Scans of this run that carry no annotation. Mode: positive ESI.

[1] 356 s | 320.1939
very strong [over 50%]: 261.124
strong [15 to 50%]: 262.129; 233.127
medium [4 to 15%]: 303.144; 262.014; 260.137; 246.031; 245.151; 238.134; 234.129; 200.974; 188.104; 163.091; 155.082; 136.088; 135.066; 134.054; 98.061

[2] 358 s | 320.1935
very strong [over 50%]: 261.123; 233.130
strong [15 to 50%]: 262.127; 188.106; 155.081; 136.073
medium [4 to 15%]: 303.147; 275.156; 256.131; 234.140; 216.099; 211.073; 200.134; 158.092; 137.073; 136.931; 107.050; 98.059

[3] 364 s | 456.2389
very strong [over 50%]: 304.168; 276.145; 258.137; 230.139
strong [15 to 50%]: 370.185; 277.144; 275.139; 248.153; 212.127
medium [4 to 15%]: 454.224; 438.207; 392.190; 305.167; 292.957; 292.173; 286.137; 245.125; 136.071

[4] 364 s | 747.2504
very strong [over 50%]: 225.015; 127.040
strong [15 to 50%]: 405.080; 243.028
medium [4 to 15%]: 670.062; 623.007; 622.031; 575.753; 424.934; 406.081; 396.960; 388.170; 316.962; 226.019; 208.041; 207.004; 128.043; 98.983

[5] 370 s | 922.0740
very strong [over 50%]: 758.287; 743.112; 689.303; 684.033; 677.990; 580.052; 559.003; 526.579; 459.179; 445.150; 405.086; 385.137; 375.161; 315.170; 305.002; 247.078; 243.024; 237.931

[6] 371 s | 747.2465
very strong [over 50%]: 225.017; 127.038
strong [15 to 50%]: 622.025; 405.078; 243.025
medium [4 to 15%]: 623.056; 539.999; 406.086; 261.033; 244.031; 226.018; 208.003; 207.003; 171.000; 140.995; 128.043; 109.026; 98.983

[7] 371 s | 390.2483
very strong [over 50%]: 306.179; 238.154; 209.128; 207.111; 181.134; 179.118
strong [15 to 50%]: 388.198; 336.191; 334.179; 318.173; 305.169; 304.167; 239.154; 211.141
medium [4 to 15%]: 316.167; 307.186; 182.135; 125.079

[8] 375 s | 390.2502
very strong [over 50%]: 306.182; 304.164; 238.155; 211.143; 209.127; 181.133; 179.116
strong [15 to 50%]: 388.212; 337.192; 336.196; 334.174; 307.187; 210.135; 207.113; 183.146; 182.138
medium [4 to 15%]: 318.181; 305.171

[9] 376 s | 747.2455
very strong [over 50%]: 225.015; 127.040
strong [15 to 50%]: 405.078; 243.027
medium [4 to 15%]: 244.023; 226.015; 207.007; 98.986
weak [up to 4%]: 623.046; 622.036; 407.083; 406.079; 261.010; 228.130; 195.006; 187.060; 171.005; 109.031

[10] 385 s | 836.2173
very strong [over 50%]: 215.138
strong [15 to 50%]: 116.070
medium [4 to 15%]: 768.953; 729.534; 712.990; 710.311; 683.819; 554.139; 216.141; 213.130; 212.048; 120.062; 117.073
weak [up to 4%]: 678.269; 623.015; 547.258; 454.476; 194.993

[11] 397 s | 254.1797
very strong [over 50%]: 195.112; 155.081
strong [15 to 50%]: 167.115
medium [4 to 15%]: 196.117; 195.070; 194.130; 156.088; 125.073; 122.103
weak [up to 4%]: 236.052; 208.062; 202.960; 173.003; 162.060; 160.033; 152.118; 141.013; 108.070

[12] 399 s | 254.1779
very strong [over 50%]: 195.112
strong [15 to 50%]: 167.118; 155.080
medium [4 to 15%]: 196.116; 194.129; 125.070; 98.059
weak [up to 4%]: 197.119; 127.094

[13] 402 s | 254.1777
very strong [over 50%]: 195.113
strong [15 to 50%]: 167.118
medium [4 to 15%]: 196.117; 194.128; 125.073; 98.059
weak [up to 4%]: 155.082

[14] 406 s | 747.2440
very strong [over 50%]: 225.015
strong [15 to 50%]: 405.080; 243.026; 127.038
medium [4 to 15%]: 406.082; 226.019; 207.005; 171.002; 128.042; 98.986
weak [up to 4%]: 623.265; 581.705; 484.191; 433.908; 261.036; 227.024; 133.098; 109.029

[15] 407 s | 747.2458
very strong [over 50%]: 243.028; 225.017
strong [15 to 50%]: 405.081; 207.007; 127.039
medium [4 to 15%]: 244.035; 226.019; 171.003; 145.052; 109.029; 98.985
weak [up to 4%]: 737.379; 630.489; 599.771; 406.085; 173.049; 128.039; 116.045

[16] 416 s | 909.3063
very strong [over 50%]: 405.080; 243.027; 225.016
strong [15 to 50%]: 127.039
medium [4 to 15%]: 630.096; 568.151; 567.141; 508.880; 406.075; 367.141; 337.076; 287.180; 261.028; 171.015; 155.029; 126.057; 120.970; 99.041

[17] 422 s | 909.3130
very strong [over 50%]: 405.082; 243.027; 225.014
strong [15 to 50%]: 567.138; 406.089; 127.038
medium [4 to 15%]: 607.297; 531.098; 423.101; 369.060; 299.130; 261.034; 244.030; 226.071; 171.000; 167.898; 158.964; 109.036

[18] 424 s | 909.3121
very strong [over 50%]: 405.079; 243.026; 225.016
strong [15 to 50%]: 127.037
medium [4 to 15%]: 747.189; 608.279; 567.129; 563.178; 536.014; 514.145; 406.073; 336.151; 261.036; 260.094; 226.015; 196.012; 168.072; 98.988

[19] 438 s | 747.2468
very strong [over 50%]: 243.024; 225.016
strong [15 to 50%]: 405.072; 261.036; 207.009; 127.041
medium [4 to 15%]: 695.107; 622.011; 591.758; 583.031; 484.284; 432.909; 427.661; 421.106; 369.053; 352.909; 109.026; 95.058

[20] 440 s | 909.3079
very strong [over 50%]: 405.081; 243.027; 225.015
strong [15 to 50%]: 406.087; 127.039
medium [4 to 15%]: 568.141; 567.129; 369.065; 261.034; 226.024; 207.003; 109.035; 98.983
weak [up to 4%]: 585.129; 407.072; 387.067; 244.025; 242.994

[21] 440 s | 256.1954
very strong [over 50%]: 197.128; 169.133
strong [15 to 50%]: 198.132; 195.113; 152.107
medium [4 to 15%]: 252.095; 239.146; 238.942; 196.121; 167.116; 166.068; 139.061; 134.096; 127.088; 123.079; 99.089; 99.073; 98.056

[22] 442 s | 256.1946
very strong [over 50%]: 197.128; 169.133
strong [15 to 50%]: 198.128; 195.115; 98.061
medium [4 to 15%]: 240.961; 240.155; 236.939; 195.150; 171.142; 170.138; 168.928; 168.149; 158.929; 152.108; 148.928; 134.063; 124.110

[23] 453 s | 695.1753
very strong [over 50%]: 348.072; 136.063
strong [15 to 50%]: 622.030
medium [4 to 15%]: 659.300; 623.063; 622.293; 603.239; 596.286; 545.460; 492.996; 479.698; 473.711; 459.693; 349.068; 229.025; 206.081
weak [up to 4%]: 590.227; 558.046

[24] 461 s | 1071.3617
very strong [over 50%]: 405.080; 243.027
strong [15 to 50%]: 567.133; 348.070; 225.015; 136.064
medium [4 to 15%]: 758.307; 729.200; 729.170; 557.233; 531.105; 455.163; 406.078; 392.028; 349.101; 244.043; 137.055; 98.984

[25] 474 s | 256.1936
very strong [over 50%]: 197.129
strong [15 to 50%]: 198.130; 169.134; 152.106; 98.062
medium [4 to 15%]: 239.149; 170.140; 168.145; 149.072; 127.085; 124.111
weak [up to 4%]: 215.091; 186.009; 184.835; 138.052; 114.033; 99.088; 97.924

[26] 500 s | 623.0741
very strong [over 50%]: 540.006
strong [15 to 50%]: 558.016; 477.988; 475.994; 455.987; 393.972
medium [4 to 15%]: 541.009; 457.986; 415.974; 413.978; 395.964; 351.958; 331.954; 290.926; 289.943

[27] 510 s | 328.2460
very strong [over 50%]: 169.133
strong [15 to 50%]: 231.171; 197.126; 183.148
medium [4 to 15%]: 232.167; 229.155; 211.143; 195.051; 181.095; 170.134; 132.101
weak [up to 4%]: 211.105; 209.095; 184.159; 171.142; 136.077; 136.062; 112.052

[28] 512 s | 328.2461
very strong [over 50%]: 183.150; 169.134
strong [15 to 50%]: 197.127; 170.140
medium [4 to 15%]: 232.170; 231.168; 215.144; 211.101; 195.113; 184.150; 181.095; 159.075; 140.069; 136.068; 116.073; 112.078; 112.050; 98.063

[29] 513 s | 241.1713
very strong [over 50%]: 197.128
strong [15 to 50%]: 195.148; 129.066
medium [4 to 15%]: 224.098; 198.131; 188.088; 187.096; 176.042; 157.871; 152.111; 151.122; 151.069; 144.101; 130.062; 127.051; 110.065; 108.043; 95.058

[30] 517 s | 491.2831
very strong [over 50%]: 263.139
strong [15 to 50%]: 245.075; 217.081; 201.123
medium [4 to 15%]: 360.097; 344.185; 264.146; 263.090; 246.145; 244.127; 230.123; 229.117; 199.070; 183.111; 181.095; 173.125; 166.084; 120.079

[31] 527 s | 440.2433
very strong [over 50%]: 279.145; 266.111; 169.135
strong [15 to 50%]: 357.179; 337.188; 280.145; 276.146; 267.121; 252.131; 230.137; 229.154; 227.139; 197.127; 183.149; 175.112; 121.040; 120.079; 120.055

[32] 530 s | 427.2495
very strong [over 50%]: 215.141; 197.128
strong [15 to 50%]: 243.132; 229.122; 228.145; 227.139; 225.128; 216.146; 198.128; 181.098; 141.072; 140.067; 112.049
medium [4 to 15%]: 229.142; 226.124; 169.131; 166.090; 120.080

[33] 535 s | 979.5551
very strong [over 50%]: 645.334; 315.171; 314.169
strong [15 to 50%]: 977.445; 951.412; 675.284; 654.300; 644.334; 622.019; 574.132; 529.201; 435.210; 354.240; 295.131; 226.121; 215.140; 189.080; 136.063

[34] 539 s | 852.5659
very strong [over 50%]: 850.506; 622.027; 488.163; 441.162; 244.127; 243.025; 229.153; 189.084; 172.116; 112.051
strong [15 to 50%]: 798.353; 430.199; 398.199; 381.200; 371.162; 353.223; 344.123; 243.133

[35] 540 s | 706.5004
very strong [over 50%]: 704.435
strong [15 to 50%]: 704.333; 328.217; 243.027; 229.152; 185.165; 155.081; 110.067
medium [4 to 15%]: 703.340; 464.234; 399.147; 395.148; 392.168; 344.172; 334.128; 286.178; 156.089; 152.050

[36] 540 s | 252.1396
very strong [over 50%]: 138.056
medium [4 to 15%]: 189.152; 184.092; 165.115; 161.106; 141.074; 139.057; 110.061; 109.080; 107.070; 107.050; 101.055
weak [up to 4%]: 181.109; 179.081; 176.082; 160.084; 152.045; 130.045

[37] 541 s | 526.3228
very strong [over 50%]: 169.133
strong [15 to 50%]: 310.141; 292.130; 197.130; 152.057
medium [4 to 15%]: 382.208; 381.214; 314.208; 311.146; 264.142; 244.129; 226.120; 217.158; 195.076; 194.066; 181.096; 170.136; 140.069

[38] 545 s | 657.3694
very strong [over 50%]: 556.271
strong [15 to 50%]: 639.317; 613.292; 595.327; 557.275; 459.220; 341.189; 336.156; 244.127; 226.108; 189.082; 173.124
medium [4 to 15%]: 596.317; 418.199; 312.126; 266.121; 155.076; 120.083

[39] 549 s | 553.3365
very strong [over 50%]: 230.113
strong [15 to 50%]: 213.087
medium [4 to 15%]: 231.116; 197.128; 133.061
weak [up to 4%]: 183.111; 181.096

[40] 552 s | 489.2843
very strong [over 50%]: 245.128
strong [15 to 50%]: 378.133; 246.134; 120.080
medium [4 to 15%]: 379.137; 249.085; 245.099; 227.064; 218.141; 217.131; 217.073; 212.108; 202.083; 197.134; 172.107; 171.073; 154.076; 136.074

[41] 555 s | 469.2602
very strong [over 50%]: 181.097
strong [15 to 50%]: 243.131; 211.143; 209.092; 198.128; 197.130; 116.070
medium [4 to 15%]: 338.131; 261.124; 251.116; 246.149; 238.091; 227.103; 226.104; 213.123; 211.111; 187.068; 159.077

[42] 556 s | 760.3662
very strong [over 50%]: 213.088; 203.103
strong [15 to 50%]: 558.217; 487.183; 486.221; 284.125
medium [4 to 15%]: 559.225; 530.225; 488.180; 468.207; 285.126; 274.144; 247.107; 238.122; 214.087; 204.109; 185.091; 169.102

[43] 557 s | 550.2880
very strong [over 50%]: 223.107; 136.076
strong [15 to 50%]: 419.333; 312.158; 301.076; 230.113; 225.116; 224.113
medium [4 to 15%]: 533.205; 429.230; 280.138; 251.097; 245.119; 209.093; 197.132; 189.081; 136.128; 134.057

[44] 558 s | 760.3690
very strong [over 50%]: 213.087; 203.103
strong [15 to 50%]: 558.221; 487.184; 486.222; 284.124
medium [4 to 15%]: 488.189; 364.187; 285.126; 279.097; 274.139; 256.129; 247.109; 238.117; 230.112; 214.092; 204.107; 185.098

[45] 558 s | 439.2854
very strong [over 50%]: 229.154
strong [15 to 50%]: 196.089; 183.112; 116.069
medium [4 to 15%]: 355.136; 275.131; 265.116; 230.159; 210.123; 209.125; 184.119; 181.098; 180.063; 142.087; 132.105; 116.102; 112.087; 110.070

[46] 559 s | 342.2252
very strong [over 50%]: 197.127; 183.113
strong [15 to 50%]: 209.093; 129.065
medium [4 to 15%]: 297.218; 232.124; 225.123; 198.129; 184.112; 169.107; 139.046; 132.100; 123.125; 120.076; 119.089; 118.081; 110.073; 97.029

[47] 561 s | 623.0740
very strong [over 50%]: 540.005
strong [15 to 50%]: 558.014; 477.988; 475.994; 455.986; 393.970
medium [4 to 15%]: 541.009; 478.993; 457.982; 415.972; 413.976; 373.964; 351.961; 333.949; 331.953; 289.944

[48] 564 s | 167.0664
very strong [over 50%]: 151.025
strong [15 to 50%]: 152.024; 134.016; 133.015; 103.057
medium [4 to 15%]: 157.008; 153.017; 149.054; 148.953; 126.022; 125.071; 123.077; 120.079; 115.002

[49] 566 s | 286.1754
very strong [over 50%]: 267.087; 130.065
strong [15 to 50%]: 131.071
medium [4 to 15%]: 269.145; 239.143; 239.094; 226.221; 224.089; 222.066; 221.092; 196.083; 186.031; 170.060; 164.106; 145.107; 118.065; 103.053; 97.038

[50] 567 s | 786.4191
very strong [over 50%]: 229.155; 213.087
strong [15 to 50%]: 487.183; 284.123
medium [4 to 15%]: 558.226; 513.285; 512.275; 489.189; 488.184; 348.075; 230.156; 214.088; 136.074; 136.065
weak [up to 4%]: 530.216; 335.175; 300.189; 238.116

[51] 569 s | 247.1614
very strong [over 50%]: 174.128; 120.081
medium [4 to 15%]: 219.148; 181.090; 175.127; 157.104; 148.066; 142.080; 132.084; 130.067; 121.084; 118.064; 115.075; 113.032; 112.023; 105.072; 103.053; 100.074

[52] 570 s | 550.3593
very strong [over 50%]: 326.206; 229.154
strong [15 to 50%]: 327.213; 322.177; 230.160; 183.147
medium [4 to 15%]: 484.168; 419.223; 348.066; 323.179; 293.142; 239.136; 225.125; 211.147; 209.095; 195.107; 167.118; 155.082

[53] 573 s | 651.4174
very strong [over 50%]: 427.254
strong [15 to 50%]: 504.324; 428.252; 365.259; 348.068; 330.208; 322.176; 308.206; 280.201; 211.144; 183.151; 136.062
medium [4 to 15%]: 505.342; 419.238; 312.198; 225.128; 212.146; 126.051

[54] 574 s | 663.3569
very strong [over 50%]: 348.068; 136.060
strong [15 to 50%]: 622.019; 561.285; 560.289; 494.229; 493.216; 399.192; 370.053; 349.073; 338.143; 326.203; 274.093; 245.114; 225.138; 213.119; 201.124; 103.055

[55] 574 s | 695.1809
very strong [over 50%]: 348.070; 136.062
medium [4 to 15%]: 349.075
weak [up to 4%]: 622.023; 443.203; 351.134; 330.058; 229.160; 189.087; 164.993; 137.065

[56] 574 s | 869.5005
very strong [over 50%]: 344.186
strong [15 to 50%]: 588.302; 348.070; 227.104; 217.132
medium [4 to 15%]: 589.313; 527.215; 526.266; 498.282; 471.215; 351.208; 346.187; 345.187; 326.174; 282.152; 274.085; 245.077; 118.087

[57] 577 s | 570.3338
very strong [over 50%]: 360.190; 263.138
strong [15 to 50%]: 361.191
medium [4 to 15%]: 308.160; 264.143; 251.137; 225.120; 215.080; 195.117; 183.115; 136.063
weak [up to 4%]: 380.148; 265.143; 213.121; 166.086; 139.050; 126.057; 120.079

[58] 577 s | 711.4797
very strong [over 50%]: 693.412; 676.414; 675.410; 465.333
strong [15 to 50%]: 694.419; 658.403; 657.396; 597.377; 573.382; 531.369; 495.339; 466.334; 348.068; 288.112; 211.113; 114.054
medium [4 to 15%]: 549.362; 136.061

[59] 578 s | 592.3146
very strong [over 50%]: 445.204
strong [15 to 50%]: 481.221; 446.204; 348.061; 277.107; 165.103; 136.061; 110.062
medium [4 to 15%]: 442.662; 427.199; 393.197; 357.081; 354.056; 269.150; 253.077; 206.077; 171.075; 103.112

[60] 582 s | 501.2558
very strong [over 50%]: 197.128
strong [15 to 50%]: 259.093; 241.080; 225.125; 213.084; 198.134; 148.059; 136.062; 130.051; 102.052
medium [4 to 15%]: 456.357; 455.213; 251.140; 227.072; 195.076; 167.077; 160.092; 157.095

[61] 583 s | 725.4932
very strong [over 50%]: 689.423
strong [15 to 50%]: 708.443; 707.435; 690.421; 671.404; 611.387; 479.344; 348.069; 103.039
medium [4 to 15%]: 672.403; 653.405; 612.395; 587.387; 545.380; 509.370; 488.179; 480.348; 384.313

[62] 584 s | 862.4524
very strong [over 50%]: 326.171; 263.139
strong [15 to 50%]: 600.262; 471.225; 443.226; 372.155; 169.134
medium [4 to 15%]: 588.294; 472.227; 392.184; 374.173; 373.158; 348.072; 327.178; 298.169; 264.143; 197.130; 166.086

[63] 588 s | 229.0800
very strong [over 50%]: 212.039
strong [15 to 50%]: 213.043; 158.027
medium [4 to 15%]: 214.040; 209.164; 186.061; 184.045; 170.029; 159.030; 132.014; 126.061; 125.070; 123.060; 113.007; 108.046; 107.088; 95.088
weak [up to 4%]: 131.031

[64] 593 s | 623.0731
very strong [over 50%]: 540.006
strong [15 to 50%]: 558.016; 477.990; 475.993; 455.986; 415.973; 413.978; 393.970; 331.951
medium [4 to 15%]: 559.021; 541.013; 478.988; 457.985; 351.960; 289.942; 287.947; 269.939; 267.941

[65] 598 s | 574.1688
very strong [over 50%]: 136.062
strong [15 to 50%]: 227.062
medium [4 to 15%]: 528.184; 421.160; 354.096; 348.071; 327.094; 313.286; 299.185; 278.108; 270.082; 240.101; 235.114; 189.087; 169.123; 153.079; 137.066; 123.055

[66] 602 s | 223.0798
very strong [over 50%]: 209.014; 208.030; 207.035; 178.014; 169.038
strong [15 to 50%]: 211.006; 195.019; 192.004; 191.004; 188.987; 181.970; 167.061; 162.969; 151.911; 124.932; 120.084; 107.051; 98.075

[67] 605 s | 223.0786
very strong [over 50%]: 209.012; 191.001
strong [15 to 50%]: 211.006; 207.035; 206.184; 183.107; 178.051; 178.021; 177.146; 165.024; 146.076; 134.095; 133.982; 133.098; 132.102; 120.934; 120.014; 107.072

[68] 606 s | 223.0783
very strong [over 50%]: 209.011; 207.031
strong [15 to 50%]: 211.017; 191.002; 179.107; 134.016; 123.081; 123.066; 117.069
medium [4 to 15%]: 216.992; 178.961; 178.078; 178.062; 169.048; 164.942; 131.048

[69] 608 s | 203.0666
very strong [over 50%]: 186.049; 185.043
medium [4 to 15%]: 189.063; 187.053; 171.024; 162.099; 161.011; 160.989; 153.069; 126.011; 125.007; 99.006; 97.013
weak [up to 4%]: 184.033; 173.019; 155.978; 154.074; 122.070

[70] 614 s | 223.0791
very strong [over 50%]: 209.013; 207.031; 191.001
strong [15 to 50%]: 211.008; 210.015; 208.034; 183.080; 182.062; 181.134
medium [4 to 15%]: 216.965; 196.976; 179.119; 173.029; 169.031; 146.023; 132.042; 129.104; 118.044

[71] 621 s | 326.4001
very strong [over 50%]: 311.318; 310.311; 186.224
strong [15 to 50%]: 289.212; 280.146; 279.212; 230.095; 202.101; 186.027; 185.211; 166.087; 165.122; 163.109; 135.114; 127.075; 125.015; 112.053; 112.029

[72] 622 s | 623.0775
very strong [over 50%]: 540.007
strong [15 to 50%]: 558.015; 477.988; 475.995; 455.989; 393.971
medium [4 to 15%]: 541.009; 457.981; 415.970; 413.974; 395.965; 373.958; 333.954; 331.951; 311.945; 309.951; 289.944; 269.934

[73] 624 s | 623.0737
very strong [over 50%]: 540.007
strong [15 to 50%]: 558.017; 477.990; 475.996; 455.988; 415.975; 393.972
medium [4 to 15%]: 541.017; 478.983; 457.983; 413.977; 351.962; 333.948; 331.954; 290.926; 289.944; 269.936; 125.991

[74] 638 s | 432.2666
very strong [over 50%]: 119.085
strong [15 to 50%]: 135.081; 107.084
medium [4 to 15%]: 390.173; 389.196; 388.171; 387.192; 285.994; 249.162; 221.166; 182.130; 137.088; 136.085; 133.063; 129.998; 120.090; 106.030; 105.071

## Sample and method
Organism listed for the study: Colostethus panamansis
Mass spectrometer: maXis
Medium: R2A broth
Setting: ventral skin
Extract: ethyl acetate
Title: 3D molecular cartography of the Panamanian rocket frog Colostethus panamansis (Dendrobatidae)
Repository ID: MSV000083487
